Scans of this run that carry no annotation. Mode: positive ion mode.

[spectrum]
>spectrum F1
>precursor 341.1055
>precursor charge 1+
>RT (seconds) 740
mass/charge, I (%)
112.0117, 21
124.9717, 14
135.9665, 14
136.0631, 8
136.9961, 14
138.9600, 46
142.0899, 14
157.9615, 7
160.8756, 8
160.9420, 5
167.9664, 8
178.9039, 8
180.9069, 22
181.9286, 6
184.8974, 54
188.9215, 10
200.9153, 20
200.9844, 4
202.9095, 100
203.0864, 5
206.9440, 7
207.9834, 4
212.8755, 4
220.9241, 25
223.7470, 5
224.8680, 17
235.8911, 10
243.9547, 4
246.8780, 7
254.0659, 16
255.0443, 9
262.8796, 5
282.1617, 4
282.8676, 6
292.8583, 4

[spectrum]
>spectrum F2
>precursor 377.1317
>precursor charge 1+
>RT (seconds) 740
mass/charge, I (%)
120.9941, 18
136.0593, 35
137.0610, 74
150.0628, 29
156.9577, 35
162.0791, 59
162.8811, 18
165.8721, 64
168.0895, 26
172.9639, 57
180.9400, 18
187.0868, 19
201.9155, 40
202.9104, 27
209.0603, 17
214.8554, 61
216.0674, 18
222.8933, 26
228.8954, 36
231.1224, 18
231.8886, 47
232.8653, 39
242.8878, 100
255.0861, 41
258.8587, 29
262.8821, 38
268.9136, 24
269.1174, 28
270.9426, 25
272.8479, 18
284.1244, 86
302.0633, 29
312.1555, 21
324.8447, 41
332.0818, 34
342.8392, 26

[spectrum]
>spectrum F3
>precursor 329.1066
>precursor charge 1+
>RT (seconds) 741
mass/charge, I (%)
109.9109, 25
112.1128, 23
126.9806, 84
128.8696, 21
130.8793, 18
131.9536, 35
139.9857, 9
143.0311, 22
144.9124, 50
145.0255, 29
146.9418, 15
150.9126, 50
151.9067, 90
151.9652, 49
152.9009, 52
154.0159, 27
162.9271, 78
175.9820, 10
178.9511, 21
179.0530, 16
182.9920, 31
183.0218, 21
184.9101, 46
185.0424, 47
224.8808, 86
233.9652, 10
242.8915, 100
245.8201, 15
252.9029, 32

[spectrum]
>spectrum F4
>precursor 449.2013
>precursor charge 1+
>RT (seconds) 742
mass/charge, I (%)
136.0612, 4
166.0944, 2
227.0918, 4
239.0897, 4
253.0755, 4
254.0818, 20
255.0775, 4
255.1222, 13
256.1075, 5
267.1050, 3
268.0914, 3
269.0941, 2
278.1083, 3
281.1272, 2
282.1125, 9
283.1224, 100
284.1259, 23
285.1304, 9
286.1402, 2
295.1204, 5
296.1271, 5
299.1165, 10
303.0625, 3
311.1549, 13
312.1591, 27
313.1631, 4
314.1591, 3
331.0854, 5
332.0974, 4
361.1295, 3
377.1265, 2

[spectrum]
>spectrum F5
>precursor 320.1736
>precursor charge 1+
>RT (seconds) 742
mass/charge, I (%)
100.0464, 100
101.0452, 20
101.0794, 6
111.0105, 32
116.9924, 34
118.9117, 7
125.0631, 16
126.0157, 22
140.9586, 5
141.9599, 12
143.9349, 4
150.0647, 23
152.9655, 4
168.0571, 5
170.9207, 14
173.0688, 7
174.9308, 4
176.9531, 11
180.9219, 6
184.9006, 7
186.9137, 76
196.9559, 7
198.9430, 11
202.8702, 6
202.9112, 77
203.0294, 4
220.9105, 30
229.0491, 9
250.2169, 4
259.9351, 4
261.0358, 6
263.2866, 5
273.7345, 5
312.3448, 8

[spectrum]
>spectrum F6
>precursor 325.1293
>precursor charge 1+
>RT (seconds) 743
mass/charge, I (%)
126.0548, 5
127.9763, 6
128.8719, 20
130.0323, 3
135.0451, 6
140.9282, 6
140.9649, 3
142.0598, 2
149.0746, 2
149.9786, 8
155.0520, 17
168.8969, 10
170.8639, 10
170.8980, 3
178.9550, 3
180.9468, 5
184.8958, 28
188.1584, 4
190.9577, 13
191.0854, 6
194.8802, 6
200.9259, 15
202.9091, 100
203.0650, 3
204.9117, 4
206.9701, 4
220.9182, 42
221.0923, 2
224.9064, 14
246.1751, 3
246.8649, 7
253.0060, 6
283.8851, 2
286.1962, 3
300.7773, 3
302.8506, 4

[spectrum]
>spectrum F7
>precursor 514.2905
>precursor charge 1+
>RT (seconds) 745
mass/charge, I (%)
100.0503, 36
117.0513, 28
130.1538, 46
136.0611, 100
136.1451, 9
170.9312, 40
173.1245, 72
188.0791, 10
200.0685, 20
209.0838, 56
233.0918, 42
243.0927, 10
250.9418, 18
251.9861, 9
260.2490, 9
262.8488, 11
278.2488, 9
283.1247, 35
306.0916, 25
310.8629, 20
311.2123, 23
321.8703, 10
342.9058, 36
358.0000, 25
358.8326, 10
360.8667, 25
363.8911, 9
376.9763, 9
396.8587, 74
402.8469, 9
410.9227, 15
416.7552, 11
422.8136, 14
438.1929, 12
441.7848, 18
459.1574, 14

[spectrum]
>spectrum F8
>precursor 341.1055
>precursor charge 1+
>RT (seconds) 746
mass/charge, I (%)
109.0661, 23
116.9805, 34
117.0181, 12
136.9252, 15
139.9137, 29
149.9171, 16
155.0187, 59
160.9242, 19
160.9540, 14
164.9619, 17
167.8950, 21
181.1025, 24
184.9008, 88
188.9221, 59
194.8736, 10
198.8989, 30
202.9079, 100
203.9758, 32
204.9163, 33
219.9091, 12
220.9304, 29
222.8496, 20
224.8779, 40
245.0489, 90
245.1128, 11
261.0761, 38
304.9506, 11
334.9543, 10
336.7374, 11
338.0403, 12

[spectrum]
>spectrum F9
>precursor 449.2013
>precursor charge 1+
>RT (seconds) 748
mass/charge, I (%)
148.0647, 6
167.0987, 5
197.0914, 2
200.0757, 4
211.0826, 2
212.1051, 8
250.0899, 3
253.0691, 4
254.0860, 11
255.0892, 9
255.1287, 4
256.0975, 6
265.0801, 3
267.1031, 2
269.1042, 4
278.1179, 3
282.1103, 11
283.1202, 100
284.1288, 22
284.9098, 3
285.1337, 12
297.1366, 6
299.1149, 11
310.1386, 2
311.1526, 19
312.1564, 13
313.1609, 5
314.1354, 4
316.0940, 5
331.0927, 13
332.0941, 8
349.0903, 4
360.1317, 4
361.1393, 3
364.1136, 5
393.1531, 4

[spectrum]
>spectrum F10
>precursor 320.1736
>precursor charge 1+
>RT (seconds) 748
mass/charge, I (%)
100.0504, 100
103.0039, 16
104.9486, 15
110.9588, 73
111.0845, 4
116.8767, 54
116.9779, 6
117.0765, 4
130.9474, 20
131.0531, 32
132.9215, 18
136.0602, 4
143.0854, 5
150.9738, 29
152.0394, 5
157.8652, 28
176.9040, 14
177.0564, 20
180.9394, 9
182.9320, 10
184.9001, 10
201.9121, 4
202.9088, 30
203.0177, 11
204.8257, 19
215.0691, 29
264.0949, 4
267.7736, 6
313.7303, 12

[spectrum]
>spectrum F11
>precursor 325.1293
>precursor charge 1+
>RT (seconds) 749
mass/charge, I (%)
112.9681, 5
121.0257, 9
129.9596, 21
135.0815, 21
138.9111, 10
140.9614, 7
144.9209, 9
146.0093, 8
147.9697, 3
170.8647, 14
171.8677, 11
171.9925, 7
175.0557, 5
184.8969, 85
187.9691, 20
194.0400, 13
197.8133, 3
198.7788, 5
200.9238, 74
202.9113, 100
202.9825, 4
203.0335, 5
214.8774, 8
220.9182, 16
221.7820, 5
222.9155, 18
244.8859, 11
262.8864, 4
263.8909, 6
267.0777, 12
280.8851, 5
288.7776, 5

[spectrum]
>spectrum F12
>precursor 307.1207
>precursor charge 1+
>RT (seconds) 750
mass/charge, I (%)
102.0457, 12
105.0681, 8
113.0252, 5
116.9939, 9
118.0385, 13
119.0442, 12
128.9444, 9
129.0344, 9
133.0284, 12
133.0652, 18
133.9974, 12
134.9593, 6
145.0632, 13
146.0314, 25
156.9697, 9
157.0300, 5
160.0513, 17
161.0618, 77
162.0663, 15
172.9321, 10
174.0317, 32
175.0285, 8
184.9008, 14
189.0563, 27
190.0605, 12
202.0244, 34
202.9081, 15
203.0306, 7
204.0281, 5
214.0531, 6
215.0732, 7
217.0501, 100
218.0591, 14
220.9184, 6
243.0667, 6
244.8723, 5

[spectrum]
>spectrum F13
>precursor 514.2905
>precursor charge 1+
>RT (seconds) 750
mass/charge, I (%)
100.0542, 11
109.0246, 30
115.0342, 100
118.0359, 8
127.0873, 41
129.0533, 16
150.0516, 8
154.1142, 11
195.1206, 53
197.0822, 6
227.0472, 6
252.8864, 6
280.2615, 6
286.0853, 7
296.0844, 36
319.8206, 18
331.0869, 19
332.8390, 40
350.1339, 6
360.8442, 7
373.0710, 9
378.8560, 12
393.9192, 15
400.2726, 8
404.1955, 6
448.8266, 62
460.0785, 8
462.8845, 21
478.2704, 8
478.3080, 7
483.5017, 7
487.3660, 7
499.0217, 7

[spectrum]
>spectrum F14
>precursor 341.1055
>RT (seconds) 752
mass/charge, I (%)
116.0553, 7
138.0100, 18
138.9749, 8
139.9179, 6
140.9103, 22
154.9723, 11
160.9123, 11
165.0278, 20
165.9620, 10
178.9511, 5
179.0132, 7
182.9092, 4
184.9021, 63
184.9767, 3
186.2022, 4
192.9890, 4
194.8776, 6
196.9666, 14
202.9068, 72
204.9106, 8
220.9227, 100
221.1036, 5
222.8747, 11
237.9878, 10
246.9128, 5
246.9561, 4
252.0502, 6
280.8887, 4

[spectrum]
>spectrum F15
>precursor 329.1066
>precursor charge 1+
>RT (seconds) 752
mass/charge, I (%)
103.9930, 8
108.0172, 17
110.9568, 88
112.9000, 9
114.0055, 8
120.9598, 29
122.9657, 51
128.8717, 45
129.9657, 16
130.8935, 12
133.8934, 42
138.9615, 45
145.0264, 100
146.8730, 8
153.0411, 60
171.9170, 24
174.9324, 40
178.9559, 14
182.9368, 35
182.9981, 8
186.9154, 18
187.1032, 57
198.9393, 57
210.9321, 28
224.8871, 34
242.8883, 74
243.8932, 26
266.1257, 9
269.8127, 16
288.8940, 39
291.7228, 8
305.0517, 9

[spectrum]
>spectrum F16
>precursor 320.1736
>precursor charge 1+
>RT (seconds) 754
mass/charge, I (%)
100.0487, 52
101.0113, 6
101.0499, 19
112.8705, 24
112.9023, 18
113.8874, 57
124.9642, 7
125.9364, 6
128.0078, 6
128.9386, 7
131.0842, 9
133.0721, 12
134.9602, 17
140.9539, 43
142.9420, 9
144.9218, 20
146.9687, 44
151.9093, 10
153.0149, 29
157.1059, 12
159.0717, 6
159.8989, 21
160.9554, 32
165.9181, 27
170.8671, 6
174.8704, 6
175.0396, 20
177.0620, 22
184.9025, 28
190.9042, 9
198.9403, 10
198.9874, 14
202.9127, 100
205.0406, 24
205.8075, 9
224.8747, 31

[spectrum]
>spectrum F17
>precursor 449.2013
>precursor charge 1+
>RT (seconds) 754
mass/charge, I (%)
124.0393, 8
127.0338, 10
136.0500, 6
166.0992, 21
171.0533, 6
176.9900, 9
212.0480, 7
213.1050, 8
219.1264, 7
224.0470, 11
225.0833, 5
232.0849, 9
240.0927, 7
241.1055, 4
249.0734, 8
253.0774, 10
254.0805, 19
255.1310, 11
257.0653, 6
260.9048, 6
268.0938, 10
280.8241, 5
283.1200, 100
284.1236, 20
285.1294, 26
292.8468, 9
294.1453, 7
299.1250, 12
310.1405, 5
311.1521, 15
311.2150, 8
312.1617, 8
314.8960, 6
331.0795, 19
336.8765, 5
406.1647, 6

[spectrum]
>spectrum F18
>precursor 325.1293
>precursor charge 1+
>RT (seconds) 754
mass/charge, I (%)
107.0700, 5
113.9772, 33
115.0348, 10
125.9520, 7
128.8732, 11
128.9642, 16
136.9214, 15
139.9103, 16
148.1150, 24
157.1009, 25
169.1917, 6
171.8644, 20
172.9360, 5
176.9666, 13
177.8865, 13
177.9528, 27
179.0403, 14
182.9286, 5
184.9017, 24
191.0030, 39
191.0854, 4
202.9051, 100
204.9966, 25
208.9315, 9
210.9282, 13
220.9202, 50
239.0981, 29
244.9123, 3
246.9231, 14
257.0193, 26
280.9072, 8

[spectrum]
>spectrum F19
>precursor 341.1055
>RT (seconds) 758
mass/charge, I (%)
102.0380, 5
125.9176, 7
128.9434, 12
132.0999, 11
144.9919, 13
151.0763, 4
153.9633, 28
166.9893, 15
180.8677, 4
186.9041, 15
189.8650, 5
194.0204, 6
194.0587, 5
201.9436, 9
202.9113, 100
202.9995, 5
204.9444, 5
220.9149, 72
221.0575, 4
221.7859, 15
228.9184, 5
230.0017, 17
239.1693, 17
255.9055, 4
262.9019, 6
263.8218, 21
280.8932, 35
285.8250, 4
288.8147, 14
320.9156, 4
339.1148, 4

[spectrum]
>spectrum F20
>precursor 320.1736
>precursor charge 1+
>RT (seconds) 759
mass/charge, I (%)
100.0487, 100
101.0544, 62
119.0369, 28
121.0667, 17
122.9425, 21
132.9126, 20
136.0572, 28
136.9239, 29
140.9596, 14
141.0328, 75
147.0728, 43
147.9574, 7
150.9314, 17
156.9585, 14
157.9486, 14
158.1922, 8
158.9526, 16
174.9451, 25
176.8964, 30
184.9010, 5
200.9166, 18
202.0235, 37
202.9098, 75
203.0249, 39
203.2264, 19
205.0413, 24
208.9859, 6
220.9118, 12
228.0396, 17
256.8332, 17

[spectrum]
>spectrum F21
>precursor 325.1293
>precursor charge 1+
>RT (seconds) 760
mass/charge, I (%)
107.9897, 6
112.0748, 3
113.0557, 8
122.9409, 3
123.0804, 8
124.9140, 2
140.9067, 7
150.9638, 3
154.1821, 4
157.9255, 3
171.8650, 7
172.9302, 3
172.9542, 5
178.9494, 15
184.8981, 22
193.9442, 4
202.9126, 100
203.0833, 2
204.9146, 14
220.9163, 32
221.0059, 3
222.0914, 6
222.9173, 13
223.9786, 2
239.1041, 10
242.8919, 3
255.8543, 5
293.9661, 2

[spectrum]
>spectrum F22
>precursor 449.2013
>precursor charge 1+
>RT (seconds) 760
mass/charge, I (%)
100.0806, 26
101.0204, 80
136.0639, 46
151.0531, 20
161.0713, 30
164.0878, 18
165.0733, 79
169.0321, 60
186.0656, 45
196.9391, 54
216.0531, 60
255.1341, 47
256.1207, 55
258.8672, 39
276.8814, 19
283.1241, 100
283.1613, 45
284.1239, 22
285.1345, 30
286.8737, 36
287.0910, 24
288.8281, 28
288.8966, 24
293.0175, 45
293.1439, 32
299.1191, 63
301.8500, 41
303.7878, 23
305.8315, 16
306.0970, 54
313.1748, 21
329.3737, 28
331.0899, 17
357.9067, 55
363.1324, 45
392.1501, 22

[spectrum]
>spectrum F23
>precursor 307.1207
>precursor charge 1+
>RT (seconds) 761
mass/charge, I (%)
101.0466, 5
102.9424, 4
112.8892, 3
115.0588, 7
118.0402, 46
119.0490, 4
122.9432, 3
128.0627, 3
131.0484, 3
132.9073, 3
133.0312, 5
133.0663, 27
134.0002, 17
134.0637, 5
143.0432, 5
145.0657, 3
146.0362, 56
147.0446, 6
149.0263, 3
161.0601, 22
162.0595, 10
172.9397, 4
174.0339, 15
187.0762, 3
189.0562, 24
190.0566, 3
200.9605, 5
202.0289, 53
202.9118, 7
203.0282, 11
217.0503, 100
217.2609, 4
218.0544, 11
219.0505, 5
229.0532, 3
239.0412, 4

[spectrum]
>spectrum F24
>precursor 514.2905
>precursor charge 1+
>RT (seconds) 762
mass/charge, I (%)
100.0468, 7
117.0554, 20
122.1364, 6
174.9270, 6
184.9099, 6
193.1014, 22
214.9352, 100
232.0959, 13
235.1023, 13
244.7332, 6
263.7331, 6
268.7719, 9
273.8067, 6
287.9222, 6
303.0163, 41
303.2243, 5
304.8279, 7
306.9237, 10
311.0811, 16
314.8185, 9
317.0410, 16
317.0830, 8
317.8150, 30
317.9093, 5
318.9032, 19
335.9619, 6
370.6810, 7
385.1506, 7
386.9000, 6
410.1151, 6
421.7602, 6
428.2986, 12
436.3200, 6
454.4895, 6
454.9273, 8

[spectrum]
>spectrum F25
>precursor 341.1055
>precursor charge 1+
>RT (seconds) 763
mass/charge, I (%)
114.0886, 10
121.0998, 8
122.0713, 20
130.1523, 16
134.9558, 17
159.0333, 4
160.9731, 5
180.8918, 13
185.9198, 6
186.1461, 4
189.0048, 4
192.8735, 20
199.9444, 4
200.9345, 6
201.9295, 17
202.9105, 35
206.8948, 24
207.9426, 18
216.0644, 4
219.2031, 8
220.9184, 100
224.8739, 10
244.8708, 6
264.7872, 4
282.2585, 4
301.0863, 4

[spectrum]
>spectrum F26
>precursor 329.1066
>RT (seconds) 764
mass/charge, I (%)
102.9296, 35
104.9592, 14
106.9932, 74
108.9555, 12
113.9054, 19
116.9954, 35
124.9362, 73
124.9896, 12
129.8785, 14
129.9007, 10
132.9521, 24
136.0611, 85
145.8386, 10
156.8941, 74
157.0473, 12
158.8637, 52
165.1104, 12
165.9018, 33
167.9950, 14
172.8582, 17
174.9455, 26
178.9547, 52
181.9931, 18
184.9563, 100
191.0928, 9
191.9182, 13
192.1036, 45
193.0312, 30
193.2110, 9
200.9114, 18
225.8925, 20
239.9557, 12
242.8829, 58
243.8947, 34
293.3459, 11
318.3413, 9

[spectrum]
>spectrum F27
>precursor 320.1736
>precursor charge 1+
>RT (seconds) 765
mass/charge, I (%)
100.0471, 88
101.0225, 9
113.0151, 10
116.9689, 16
121.0340, 61
125.0701, 28
128.9474, 54
135.0386, 8
140.9525, 100
142.0373, 9
143.9217, 13
146.9282, 44
147.8775, 12
148.9359, 29
149.0227, 46
149.0622, 79
149.1350, 11
156.9662, 36
173.1957, 12
177.0511, 33
182.9217, 35
182.9678, 11
184.9006, 95
195.0255, 55
199.9916, 43
202.9137, 30
213.0674, 9
224.9974, 13
253.7383, 10
296.9080, 9
316.6676, 10

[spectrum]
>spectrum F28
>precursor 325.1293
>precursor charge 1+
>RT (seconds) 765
mass/charge, I (%)
102.9937, 12
106.9632, 11
112.0319, 3
114.9869, 13
133.1558, 17
140.9437, 11
146.9442, 12
153.9814, 14
159.8718, 4
162.9928, 8
168.9977, 24
170.8728, 7
182.9307, 8
184.8961, 14
186.0619, 5
196.9597, 14
200.9321, 10
202.9060, 100
202.9932, 11
203.1555, 4
203.2020, 5
204.8801, 9
214.9276, 5
220.9200, 64
227.9973, 8
228.0245, 3
233.2038, 4
239.7352, 4
244.8758, 34
262.8835, 29
267.1187, 4

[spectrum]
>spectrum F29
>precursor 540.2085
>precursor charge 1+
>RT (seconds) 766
mass/charge, I (%)
101.0698, 19
110.0678, 8
123.0564, 53
129.0982, 20
148.0745, 7
241.0677, 7
253.0720, 8
255.1125, 30
269.1313, 11
283.1187, 57
283.2084, 7
283.9602, 4
284.1211, 22
285.1295, 9
294.8889, 9
296.1341, 14
297.1310, 8
299.1128, 25
311.1512, 100
311.3124, 8
312.1631, 63
315.6705, 8
316.0883, 6
329.7606, 6
331.0876, 31
342.1273, 5
342.7560, 8
360.1277, 14
376.9009, 14
377.1307, 24
379.0507, 4
400.7960, 5
404.7943, 5
418.1598, 25
419.2238, 7
428.8197, 9

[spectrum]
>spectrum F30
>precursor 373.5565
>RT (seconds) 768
mass/charge, I (%)
100.9330, 12
108.0512, 3
110.0543, 3
123.0571, 9
131.0852, 13
135.1394, 4
136.0621, 100
164.0324, 3
165.0349, 4
167.9490, 12
180.9495, 14
183.0622, 11
196.9613, 4
198.9355, 6
200.9169, 15
201.8904, 2
214.0950, 6
216.9049, 10
219.0538, 11
220.1893, 2
225.8885, 3
226.8939, 3
228.8479, 6
244.8813, 5
253.0412, 4
254.9033, 9
258.8423, 8
259.1461, 3
260.8883, 15
262.8747, 9
269.1065, 13
270.8331, 4
270.8900, 8
288.8917, 12
302.0445, 14
312.1803, 5

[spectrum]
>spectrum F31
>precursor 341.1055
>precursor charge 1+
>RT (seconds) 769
mass/charge, I (%)
121.0658, 18
122.9649, 48
131.9915, 14
136.0663, 17
136.9813, 12
140.9526, 35
140.9886, 8
141.0673, 19
143.0848, 31
148.9196, 48
153.9437, 10
160.9110, 12
164.9179, 24
173.9618, 6
180.9026, 19
183.0578, 13
184.8903, 23
196.8736, 6
196.9621, 26
201.9245, 15
202.9157, 100
204.9580, 9
208.9226, 32
212.9680, 10
220.8283, 6
220.9200, 44
222.0178, 10
222.8831, 26
225.7486, 12
248.9930, 8
250.9220, 15
263.2775, 9
264.9334, 10
280.8880, 34
307.1615, 6
319.8227, 6

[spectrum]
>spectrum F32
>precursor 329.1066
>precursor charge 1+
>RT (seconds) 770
mass/charge, I (%)
102.9963, 62
107.0544, 22
111.9071, 19
120.9623, 24
124.9394, 7
125.9831, 29
131.0911, 16
134.8923, 8
136.0575, 34
137.0799, 43
151.9098, 100
160.9639, 21
162.9117, 16
164.1577, 8
170.9611, 13
172.8634, 12
174.9715, 19
178.9583, 13
182.9219, 19
195.1038, 8
201.8665, 43
222.9227, 22
224.8725, 13
232.8583, 35
239.0637, 19
242.8916, 10
243.8855, 29
264.9027, 9
325.8391, 10

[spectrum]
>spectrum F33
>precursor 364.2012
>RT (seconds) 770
mass/charge, I (%)
107.0050, 6
107.0855, 70
119.0471, 13
137.0676, 32
162.9621, 16
163.0781, 29
164.9677, 15
172.9657, 42
175.0784, 29
175.1189, 10
182.9652, 43
183.0283, 6
183.9613, 12
185.9143, 23
190.9319, 48
200.9283, 100
203.8836, 8
204.8880, 13
204.9258, 8
210.9221, 7
219.9332, 21
232.8665, 29
238.8507, 19
242.0362, 7
242.8764, 26
244.8687, 23
270.7388, 9
272.8571, 27
283.1058, 60
323.9873, 8
324.9234, 8
328.1181, 8
330.1528, 7
347.1856, 7

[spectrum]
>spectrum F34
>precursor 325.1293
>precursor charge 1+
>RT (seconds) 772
mass/charge, I (%)
100.9307, 11
118.9113, 40
118.9768, 4
127.8735, 9
134.9052, 16
136.0238, 17
140.9681, 17
144.9165, 11
144.9458, 4
146.9227, 19
148.9430, 10
155.8904, 12
155.9463, 4
158.0343, 4
168.1206, 6
172.8602, 26
173.7859, 5
174.9993, 8
182.9171, 10
184.9329, 30
190.9110, 7
193.0931, 10
194.8806, 6
201.9487, 4
202.9128, 100
203.0053, 4
203.1156, 5
204.9078, 9
215.9220, 4
220.9214, 6
226.8928, 11
234.8177, 14
244.8789, 9
255.2221, 3
273.8586, 3
302.8477, 7

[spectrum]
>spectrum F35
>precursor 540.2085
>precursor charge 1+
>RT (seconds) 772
mass/charge, I (%)
123.0548, 23
166.0909, 10
200.0999, 8
218.1169, 8
219.1165, 10
239.1063, 3
254.0463, 4
256.0946, 5
267.1293, 9
283.1233, 71
284.1316, 28
296.1209, 5
297.1409, 5
301.7862, 5
309.8734, 5
311.1505, 53
312.1597, 100
312.7745, 6
313.1619, 13
327.1437, 3
331.0863, 4
331.9832, 3
332.0896, 6
341.1094, 12
349.1166, 5
359.7636, 5
361.1398, 12
363.1471, 3
377.1240, 15
379.8011, 6
380.1226, 6
384.8233, 3
391.2762, 4
405.0685, 10
416.7462, 3
418.1770, 21

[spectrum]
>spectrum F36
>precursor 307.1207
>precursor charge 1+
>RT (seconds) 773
mass/charge, I (%)
103.0603, 5
105.0686, 4
106.0010, 6
115.0555, 5
118.0413, 20
118.0728, 11
122.9579, 3
133.0647, 33
134.0020, 7
143.0498, 6
146.0346, 42
152.9081, 3
158.0934, 3
160.0600, 3
161.0583, 78
169.0661, 8
174.0290, 20
175.0397, 3
184.8959, 6
189.0583, 42
190.0606, 11
198.9209, 3
201.0511, 6
202.0282, 38
202.9060, 21
203.0374, 7
203.9058, 4
214.0289, 3
215.0706, 9
217.0530, 100
218.0533, 37
219.0553, 6
219.1387, 3
220.9136, 4
229.0504, 15
301.0730, 6

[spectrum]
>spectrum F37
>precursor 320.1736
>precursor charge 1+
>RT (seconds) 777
mass/charge, I (%)
100.0469, 71
104.9100, 50
115.9362, 13
119.0870, 41
120.9570, 43
122.9372, 22
125.0594, 52
128.9389, 63
129.9641, 39
130.0728, 10
130.9573, 21
134.8256, 11
134.9273, 15
136.0639, 52
140.9173, 58
140.9525, 12
146.0327, 37
152.8976, 24
161.8940, 11
174.0275, 31
180.9246, 53
182.0745, 44
184.9144, 23
195.0314, 11
201.9136, 32
202.0276, 59
202.9085, 100
203.0349, 34
204.9522, 15
214.9365, 25
220.9162, 32
221.8070, 10
242.8888, 38
246.8878, 22
256.8442, 28
301.0492, 13

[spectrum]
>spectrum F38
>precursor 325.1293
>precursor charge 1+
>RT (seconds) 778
mass/charge, I (%)
100.0563, 9
107.9184, 7
119.0806, 12
122.9652, 9
129.9998, 62
132.9957, 25
139.0279, 9
139.0822, 22
139.9124, 21
145.9385, 81
146.9808, 67
147.0386, 48
154.9587, 29
158.8819, 26
168.8594, 9
170.8428, 22
181.0756, 16
184.9015, 18
185.9309, 23
190.9228, 19
198.9134, 21
200.9170, 29
202.9076, 90
204.0645, 31
217.9336, 33
220.9206, 100
221.1017, 7
221.8731, 31
222.0293, 7
222.9259, 27
227.8680, 30
244.8699, 21
251.7708, 7
295.0280, 13
307.3553, 13
315.3241, 7

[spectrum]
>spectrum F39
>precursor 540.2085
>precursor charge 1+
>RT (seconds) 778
mass/charge, I (%)
121.1024, 5
123.0568, 6
143.1146, 18
146.9276, 15
166.1064, 6
254.0824, 6
255.1199, 10
256.1812, 7
283.1198, 100
284.1251, 16
287.1541, 9
296.1452, 5
297.1463, 12
311.1471, 61
312.1598, 55
314.0073, 5
326.1567, 7
331.8674, 5
332.1074, 10
334.0920, 12
344.1178, 5
348.7957, 7
349.0725, 38
358.8865, 7
360.1282, 23
362.1306, 16
363.1212, 6
374.8596, 7
377.1272, 24
379.1411, 9
380.1459, 5
391.3379, 6
419.1410, 9
424.8967, 4
447.9956, 9
540.2111, 4

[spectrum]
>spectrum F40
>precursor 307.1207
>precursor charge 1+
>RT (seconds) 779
mass/charge, I (%)
103.0549, 12
105.0696, 16
106.0389, 14
115.0573, 6
116.9774, 11
118.0416, 29
133.0674, 59
133.9956, 11
134.0654, 6
135.0044, 8
139.9150, 9
142.9393, 10
143.9161, 8
145.0580, 6
146.0393, 62
147.0427, 11
156.9547, 11
160.0585, 7
160.9673, 6
161.0584, 100
162.0647, 5
173.0552, 11
174.0316, 26
175.0305, 12
179.0277, 11
188.9306, 8
189.0543, 57
190.0568, 11
202.0289, 72
202.9076, 17
203.0309, 10
217.0498, 98
218.0551, 26
229.0460, 8
241.0563, 7
244.8795, 6

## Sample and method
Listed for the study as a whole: Human, Rat, Mouse, Monkey
MS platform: 6530 QTOF/MS
Run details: time: 4 h; material: liver microsomes
Dataset: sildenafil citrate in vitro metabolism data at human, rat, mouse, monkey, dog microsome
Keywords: sildenafil, liver microsome, metabolite, metabolism
Repository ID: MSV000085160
